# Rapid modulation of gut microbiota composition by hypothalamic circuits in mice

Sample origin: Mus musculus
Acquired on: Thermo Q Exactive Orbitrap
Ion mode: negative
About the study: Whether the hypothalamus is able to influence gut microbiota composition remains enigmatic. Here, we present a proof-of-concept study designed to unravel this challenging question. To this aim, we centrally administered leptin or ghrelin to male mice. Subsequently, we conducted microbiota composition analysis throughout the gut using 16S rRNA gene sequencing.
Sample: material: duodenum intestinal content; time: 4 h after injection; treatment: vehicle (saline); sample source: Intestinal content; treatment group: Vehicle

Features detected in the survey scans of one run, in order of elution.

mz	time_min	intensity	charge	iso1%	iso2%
281.248	4.70	2.7e4	-	-	-
396.091	4.70	2.7e4	-	-	-
119.036	4.76	7.3e5	1	6	-
83.026	4.76	2.6e5	-	-	-
197.044	4.76	1.5e5	-	-	-
145.015	4.76	1.3e5	-	-	-
124.016	4.76	9.1e4	-	-	-
170.025	4.76	9.0e4	-	-	-
138.021	4.76	8.6e4	-	-	-
82.947	4.76	8.0e4	-	-	-
596.162	4.76	7.9e4	-	-	-
112.991	4.76	7.3e4	-	-	-
167.036	4.76	6.7e4	-	-	-
569.143	4.76	6.0e4	-	-	-
255.072	4.76	5.6e4	-	-	-
129.032	4.76	2.6e4	-	-	-
291.083	4.81	6.8e5	1	12	-
66.010	4.81	4.3e5	-	-	-
250.068	4.81	3.8e5	-	-	-
281.054	4.81	3.5e5	-	-	-
245.078	4.81	2.4e5	-	-	-
308.073	4.81	1.5e5	-	-	-
144.993	4.81	1.4e5	-	-	-
160.045	4.81	1.4e5	-	-	-
205.072	4.81	1.0e5	-	-	-
283.051	4.81	9.9e4	-	-	-
243.992	4.81	9.0e4	-	-	-
156.006	4.81	6.6e4	-	-	-
191.057	4.81	6.5e4	-	-	-
153.020	4.81	6.5e4	-	-	-
295.030	4.81	5.9e4	-	-	-
166.052	4.81	5.9e4	-	-	-
145.063	4.81	5.3e4	-	-	-
91.014	4.81	5.1e4	-	-	-
157.873	4.81	4.7e4	-	-	-
158.011	4.81	4.6e4	-	-	-
122.026	4.81	4.3e4	-	-	-
110.977	4.81	4.2e4	-	-	-
148.025	4.81	3.5e4	-	-	-
157.028	4.87	5.4e5	-	-	-
332.146	4.87	4.4e5	1	12	-
189.041	4.87	3.8e5	-	-	-
167.057	4.87	3.7e5	-	-	-
570.311	4.87	3.7e5	1	28	-
169.052	4.87	3.4e5	-	-	-
161.047	4.87	2.5e5	-	-	-
130.931	4.87	1.8e5	-	-	-
182.047	4.87	1.6e5	-	-	-
223.050	4.87	1.6e5	-	-	-
210.041	4.87	1.6e5	-	-	-
211.029	4.87	1.6e5	-	-	-
186.042	4.87	1.5e5	-	-	-
122.977	4.87	1.5e5	-	-	-
211.002	4.87	1.5e5	-	-	-
159.025	4.87	1.4e5	-	-	-
368.123	4.87	1.4e5	-	-	-
155.000	4.87	1.3e5	-	-	-
160.063	4.87	1.2e5	-	-	-
155.875	4.87	1.0e5	-	-	-
395.143	4.87	9.1e4	-	-	-
84.010	4.87	9.0e4	-	-	-
259.022	4.87	8.8e4	-	-	-
190.073	4.87	8.4e4	-	-	-
138.057	4.87	8.0e4	-	-	-
145.052	4.87	7.6e4	-	-	-
116.908	4.87	7.5e4	-	-	-
126.021	4.87	7.3e4	-	-	-
185.014	4.87	7.0e4	-	-	-
150.993	4.87	7.0e4	-	-	-
210.026	4.87	6.5e4	-	-	-
198.042	4.87	6.5e4	-	-	-
208.986	4.87	6.3e4	-	-	-
189.005	4.87	6.3e4	-	-	-
69.009	4.87	6.0e4	-	-	-
321.065	4.87	6.0e4	-	-	-
417.200	4.87	5.7e4	-	-	-
286.041	4.87	5.6e4	-	-	-
702.366	4.87	5.5e4	-	-	-
138.972	4.87	5.2e4	-	-	-
195.034	4.87	5.2e4	-	-	-
268.031	4.87	5.0e4	-	-	-
140.987	4.87	4.9e4	-	-	-
164.048	4.87	4.6e4	-	-	-
511.255	4.87	4.5e4	-	-	-
107.995	4.87	4.2e4	-	-	-
152.987	4.87	3.5e4	-	-	-
120.903	4.87	3.3e4	-	-	-
203.998	4.87	3.3e4	-	-	-
175.026	4.92	6.3e5	-	-	-
134.866	4.92	6.1e5	-	-	-
245.114	4.92	4.7e5	-	-	-
133.015	4.92	3.7e5	-	-	-
133.052	4.92	3.5e5	-	-	-
136.864	4.92	2.9e5	-	-	-
404.193	4.92	2.8e5	-	-	-
231.932	4.92	2.6e5	-	-	-
556.332	4.92	2.3e5	1	37	-
99.010	4.92	2.2e5	-	-	-
237.025	4.92	2.1e5	-	-	-
171.031	4.92	1.7e5	-	-	-
166.016	4.92	1.1e5	-	-	-
160.843	4.92	9.4e4	-	-	-
205.036	4.92	9.0e4	-	-	-
308.110	4.92	8.9e4	-	-	-
177.041	4.92	8.9e4	-	-	-
118.905	4.92	8.7e4	-	-	-
162.840	4.92	8.4e4	-	-	-
241.012	4.92	8.0e4	-	-	-
281.091	4.92	7.8e4	-	-	-
211.083	4.92	7.7e4	-	-	-
270.047	4.92	7.6e4	-	-	-
72.993	4.92	7.1e4	-	-	-
213.000	4.92	5.6e4	-	-	-
138.861	4.92	5.5e4	-	-	-
88.005	4.92	5.4e4	-	-	-
80.966	4.92	5.2e4	-	-	-
84.944	4.92	5.1e4	-	-	-
127.041	4.92	5.0e4	-	-	-
173.047	4.92	4.9e4	-	-	-
176.057	4.92	4.6e4	-	-	-
136.993	4.92	4.3e4	-	-	-
158.992	4.92	4.3e4	-	-	-
162.895	4.92	4.2e4	-	-	-
179.039	4.92	3.7e4	-	-	-
467.190	4.92	3.7e4	-	-	-
123.021	4.92	3.1e4	-	-	-
119.025	4.92	3.1e4	-	-	-
127.005	4.92	3.0e4	-	-	-
88.989	4.92	3.0e4	-	-	-
223.065	4.92	2.9e4	-	-	-
421.136	4.98	8.5e5	1	16	-
738.509	4.98	5.3e5	1	48	-
182.983	4.98	3.6e5	-	-	-
225.008	4.98	3.5e5	-	-	-
196.055	4.98	2.3e5	1	21	-
228.982	4.98	2.0e5	-	-	-
96.010	4.98	1.9e5	-	-	-
245.984	4.98	1.7e5	-	-	-
255.088	4.98	1.6e5	-	-	-
375.131	4.98	1.6e5	-	-	-
465.299	4.98	1.5e5	-	-	-
530.279	4.98	1.4e5	-	-	-
201.054	4.98	1.3e5	-	-	-
143.000	4.98	1.3e5	-	-	-
359.157	4.98	1.2e5	-	-	-
138.032	4.98	9.6e4	-	-	-
191.020	4.98	9.1e4	-	-	-
100.005	4.98	9.0e4	-	-	-
305.013	4.98	8.5e4	-	-	-
236.005	4.98	8.5e4	-	-	-
165.031	4.98	7.2e4	-	-	-
182.925	4.98	6.9e4	-	-	-
139.005	4.98	6.7e4	-	-	-
90.994	4.98	6.5e4	-	-	-
121.031	4.98	6.4e4	-	-	-
265.148	4.98	6.3e4	-	-	-
204.070	4.98	6.3e4	-	-	-
196.977	4.98	5.8e4	-	-	-
125.000	4.98	5.7e4	-	-	-
137.026	4.98	5.5e4	-	-	-
422.153	4.98	5.4e4	-	-	-
238.021	4.98	5.4e4	-	-	-
168.016	4.98	5.2e4	-	-	-
577.160	4.98	4.9e4	-	-	-
233.067	4.98	4.9e4	-	-	-
104.008	4.98	4.9e4	-	-	-
140.000	4.98	4.6e4	-	-	-
137.000	4.98	4.5e4	-	-	-
187.942	4.98	4.5e4	-	-	-
221.067	4.98	4.4e4	-	-	-
126.954	4.98	4.3e4	-	-	-
206.046	4.98	3.9e4	-	-	-
139.016	4.98	3.9e4	-	-	-
134.037	4.98	3.6e4	-	-	-
231.051	4.98	3.5e4	-	-	-
209.067	5.03	1.9e5	-	-	-
742.360	5.03	1.4e5	-	-	-
291.099	5.03	1.4e5	-	-	-
159.031	5.03	1.4e5	-	-	-
199.038	5.03	1.3e5	-	-	-
330.131	5.03	9.9e4	-	-	-
463.283	5.03	8.8e4	-	-	-
192.034	5.03	7.7e4	-	-	-
127.016	5.03	7.5e4	-	-	-
297.046	5.03	7.0e4	-	-	-
395.134	5.03	6.4e4	-	-	-
274.023	5.03	6.4e4	-	-	-
191.995	5.03	5.1e4	-	-	-
330.024	5.03	4.7e4	-	-	-
152.000	5.03	4.3e4	-	-	-
325.184	5.03	3.6e4	-	-	-
375.276	5.03	2.8e4	-	-	-
333.094	5.09	7.1e5	1	15	-
111.021	5.09	5.2e5	-	-	-
357.055	5.09	5.0e5	1	12	-
349.089	5.09	4.9e5	1	12	-
756.342	5.09	4.6e5	1	36	-
371.006	5.09	2.7e5	-	-	-
347.073	5.09	2.3e5	-	-	-
373.002	5.09	1.5e5	-	-	-
